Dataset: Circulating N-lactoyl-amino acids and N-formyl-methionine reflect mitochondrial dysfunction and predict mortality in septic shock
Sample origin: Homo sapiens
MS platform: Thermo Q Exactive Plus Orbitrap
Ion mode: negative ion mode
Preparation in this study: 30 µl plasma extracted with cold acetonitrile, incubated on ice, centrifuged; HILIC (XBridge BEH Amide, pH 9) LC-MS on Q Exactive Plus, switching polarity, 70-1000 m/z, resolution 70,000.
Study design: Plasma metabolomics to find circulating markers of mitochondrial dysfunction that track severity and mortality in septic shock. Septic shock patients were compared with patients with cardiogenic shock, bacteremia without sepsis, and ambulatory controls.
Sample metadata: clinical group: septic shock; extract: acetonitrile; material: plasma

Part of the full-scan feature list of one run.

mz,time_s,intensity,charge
102.056,314,3.2e6,-
211.061,314,2.2e6,-
319.067,315,4.4e6,-
238.047,315,2.5e6,-
278.070,316,2.0e7,1
207.956,316,6.6e6,-
136.034,316,4.2e6,-
267.110,316,3.7e6,-
411.127,316,2.2e6,-
365.072,316,2.1e6,-
256.094,316,1.8e6,-
167.021,317,1.8e8,1
335.050,317,7.9e7,1
182.032,317,1.2e7,1
347.084,317,7.6e6,-
154.966,317,4.7e6,-
118.041,317,4.0e6,-
166.013,317,3.5e6,-
357.031,317,3.3e6,-
165.005,317,3.0e6,-
168.018,317,2.6e6,-
315.042,317,2.5e6,1
245.043,317,1.9e6,-
211.028,318,7.3e6,1
209.067,318,5.7e6,1
165.040,320,7.7e7,1
333.069,320,6.5e6,-
279.053,320,6.2e6,-
323.079,320,5.2e6,1
529.250,320,3.2e6,1
303.058,320,3.2e6,1
353.090,320,2.2e6,-
149.045,322,4.3e7,1
102.056,322,1.5e7,1
485.224,322,2.8e6,-
156.991,324,2.8e8,-
158.989,324,1.6e7,-
282.119,324,6.7e6,-
243.075,324,5.4e6,-
288.140,324,2.7e6,-
142.975,324,1.9e6,1
200.033,325,2.7e7,1
395.987,325,1.9e6,-
156.984,327,2.9e6,-
139.975,328,8.3e6,1
191.056,328,4.7e6,1
142.975,328,2.6e6,1
156.991,329,3.8e8,1
352.945,329,3.6e7,1
254.968,329,2.1e7,1
450.922,329,1.6e7,1
548.899,329,5.7e6,1
310.934,329,4.9e6,1
408.911,329,3.6e6,1
88.040,329,3.3e6,-
158.970,329,2.4e6,1
646.876,329,2.0e6,1
114.980,330,2.9e6,-
381.971,331,4.0e6,1
156.984,331,2.7e6,-
156.996,331,2.4e6,-
130.051,331,1.8e6,-
91.051,332,9.6e7,-
88.041,332,6.8e7,1
189.027,332,6.2e7,1
186.017,332,4.8e7,1
218.054,332,3.4e7,1
221.064,332,2.1e7,-
215.044,332,1.4e7,1
384.982,332,4.9e6,1
287.004,332,3.0e6,-
482.958,332,2.7e6,-
283.994,332,2.2e6,-
479.948,332,2.1e6,1
91.059,335,1.8e6,-
201.124,336,4.3e6,1
113.024,336,4.0e6,1
114.980,336,3.0e6,1
311.098,336,2.1e6,-
165.040,338,5.4e7,1
195.051,339,5.8e7,1
135.030,339,1.1e7,1
229.175,339,6.1e6,1
89.025,339,4.4e6,-
220.119,339,4.3e6,-
131.035,339,2.8e6,-
298.114,339,2.5e6,-
152.120,339,2.3e6,-
275.065,339,2.2e6,-
92.035,339,2.2e6,-
216.028,339,2.1e6,-
146.082,339,2.0e6,-
103.040,339,1.9e6,-
118.051,341,4.1e7,1
161.045,341,1.2e7,1
145.014,341,2.4e6,-
127.051,342,2.3e6,-
119.017,342,1.9e6,-
315.042,342,1.9e6,-
320.997,343,8.2e6,1
200.054,343,7.9e6,-
238.994,343,3.2e6,-
173.053,343,2.3e6,-
170.043,343,1.8e6,-
403.000,344,7.5e6,1
485.003,344,4.7e6,1
567.006,344,3.1e6,1
649.010,344,1.9e6,-
158.034,345,1.0e7,-
156.028,345,6.7e6,-
76.031,345,3.6e6,-
322.041,345,3.2e6,-
141.010,345,3.1e6,-
320.034,345,2.3e6,-
74.025,345,2.3e6,-
141.073,345,2.2e6,-
240.038,345,2.1e6,-
140.962,345,1.8e6,-
124.002,346,3.4e7,1
404.044,346,3.0e6,-
486.047,346,1.9e6,-
402.037,346,1.8e6,-
141.017,347,9.8e8,1
305.023,347,2.2e8,1
223.020,347,1.7e8,1
388.030,347,1.6e7,-
127.001,347,5.0e6,-
288.008,347,2.7e6,-
206.005,347,2.5e6,-
291.007,347,1.9e6,1
469.029,349,7.7e7,-
551.032,349,4.0e7,-
715.038,349,1.1e7,-
797.042,349,3.8e6,-
471.034,349,2.3e6,1
141.022,350,5.0e6,-
879.044,350,1.9e6,1
903.006,350,1.9e6,1
341.109,351,3.2e7,1
401.130,351,2.2e7,1
483.133,351,1.1e7,1
99.007,351,1.1e7,-
141.011,351,6.9e6,-
423.112,351,5.1e6,1
141.024,351,2.6e6,-
145.062,354,3.3e7,1
227.065,354,3.0e7,1
309.068,354,9.8e6,1
391.071,354,6.7e6,1
473.074,354,4.9e6,1
555.077,354,3.1e6,1
140.960,354,2.4e6,-
637.080,354,1.9e6,-
167.044,354,1.7e6,-
154.062,357,4.6e6,-
236.065,357,2.6e6,1
140.962,357,2.4e6,-
189.048,359,8.0e6,-
107.045,359,5.0e6,-
186.038,359,3.2e6,-
353.054,359,1.8e6,-
213.049,360,2.7e6,-
131.046,360,2.3e6,-
141.073,362,1.9e6,-
193.035,364,9.1e6,1
275.038,364,4.2e6,1
99.007,367,1.3e7,-
122.022,367,2.1e6,-
263.012,369,1.3e7,1
141.023,370,6.7e6,-
410.987,372,5.8e6,-
509.021,372,5.5e6,-
307.027,372,4.1e6,-
141.012,373,6.3e6,1
387.027,374,1.5e8,-
633.035,374,2.1e7,1
345.015,374,1.5e7,-
470.032,374,1.0e7,-
427.018,374,9.0e6,1
574.993,374,7.4e6,1
656.997,374,6.5e6,1
552.036,374,6.4e6,1
141.012,374,6.1e6,1
492.990,374,5.9e6,-
738.999,374,4.6e6,1
389.031,374,3.6e6,-
821.003,374,3.5e6,1
903.005,374,2.3e6,-
716.042,374,2.3e6,-
370.011,374,1.9e6,-
181.009,375,2.1e7,1
140.999,375,2.0e6,-
99.007,376,1.6e7,1
328.984,376,2.2e6,1
401.130,376,2.2e6,1
179.056,377,1.1e8,1
239.077,377,7.0e7,1
193.035,377,7.3e6,-
222.062,377,4.4e6,1
246.981,377,2.9e6,1
83.025,377,2.5e6,-
89.025,377,2.5e6,-
107.045,377,2.2e6,-
155.002,377,1.9e6,-
154.062,379,1.4e7,-
99.007,379,9.9e6,-
195.051,379,8.4e6,-
161.045,379,5.5e6,-
165.040,379,3.1e6,-
145.062,379,2.1e6,-
313.053,380,8.5e7,1
335.035,380,2.7e7,1
156.023,380,2.5e7,2
417.038,380,6.4e6,1
133.014,380,4.1e6,1
136.033,380,4.0e6,1
147.030,380,4.0e6,-
291.083,380,3.9e6,1
157.021,380,3.5e6,2
149.009,380,2.7e6,-
499.041,380,2.4e6,1
375.027,380,2.2e6,1
166.014,380,2.2e6,1
343.995,381,3.4e6,-
315.042,381,2.8e6,1
291.084,390,9.8e6,1
149.009,390,7.4e6,1
88.988,392,2.6e6,-
194.928,393,1.7e8,1
216.909,393,1.3e7,-
118.942,393,5.6e6,-
176.917,393,3.2e6,-
97.960,393,3.0e6,-
195.927,393,2.7e6,-
178.963,393,2.7e6,1
336.859,393,2.5e6,-
96.960,394,3.9e8,1
96.960,396,8.7e7,-
129.019,397,9.2e6,1
173.009,397,5.2e6,1
85.030,397,3.9e6,1
88.988,397,2.7e6,-
136.033,397,1.9e6,-
149.009,399,3.9e6,-
133.014,399,1.9e6,1
389.051,401,2.8e7,1
313.065,401,5.6e6,1
145.038,402,8.5e6,-
583.174,402,2.1e6,1
291.084,403,1.1e9,1
329.031,403,2.5e8,1
164.012,403,1.7e8,2
621.121,403,1.3e7,1
659.068,403,9.6e6,1
329.532,403,7.6e6,-
494.049,403,6.9e6,2
343.995,403,5.4e6,1
333.023,403,4.8e6,1
166.008,403,3.3e6,-
72.772,403,3.1e6,-
247.094,403,2.4e6,1
273.073,403,2.3e6,1
351.012,404,3.8e6,1
205.035,406,2.8e6,1
209.030,406,2.0e6,1
165.040,406,1.8e6,-
191.020,409,1.3e8,1
111.009,409,7.9e6,1
173.009,410,2.4e6,1
147.030,415,2.8e6,-
239.017,423,9.9e6,1
96.970,450,2.2e6,-
201.136,452,1.9e6,1
96.970,463,2.3e6,-
96.970,473,2.4e6,-
173.104,485,6.6e6,1
131.083,486,2.3e6,1
195.051,486,1.9e6,1
135.030,490,1.8e6,-
145.098,491,1.7e7,1
96.970,504,2.3e6,-
172.958,507,2.3e6,-
96.970,507,2.1e6,-
343.995,543,1.4e7,1
141.017,560,2.4e6,-
172.958,562,2.2e6,-
141.017,574,2.5e6,-
172.958,575,2.5e6,-
96.970,579,2.0e6,-
172.958,592,3.1e6,-
96.970,592,1.9e6,-
141.017,598,2.6e6,-
172.958,602,3.1e6,-
172.958,613,3.2e6,-
172.958,618,3.3e6,-
172.958,643,3.4e6,-
141.017,645,2.7e6,-
172.958,688,3.6e6,-
96.970,688,1.8e6,-
172.958,710,3.5e6,-
172.958,728,3.6e6,-
172.958,777,4.2e6,-
141.017,785,2.0e6,-
172.958,787,4.6e6,-
172.958,837,6.5e6,-
172.958,848,6.7e6,-
141.017,854,2.0e6,-
172.958,865,8.8e6,-
141.017,866,2.4e6,-
94.981,876,1.9e6,-
94.981,884,2.5e6,-
172.958,885,9.1e6,1
94.981,890,2.3e6,-
94.981,915,3.8e6,-
94.981,927,3.9e6,-
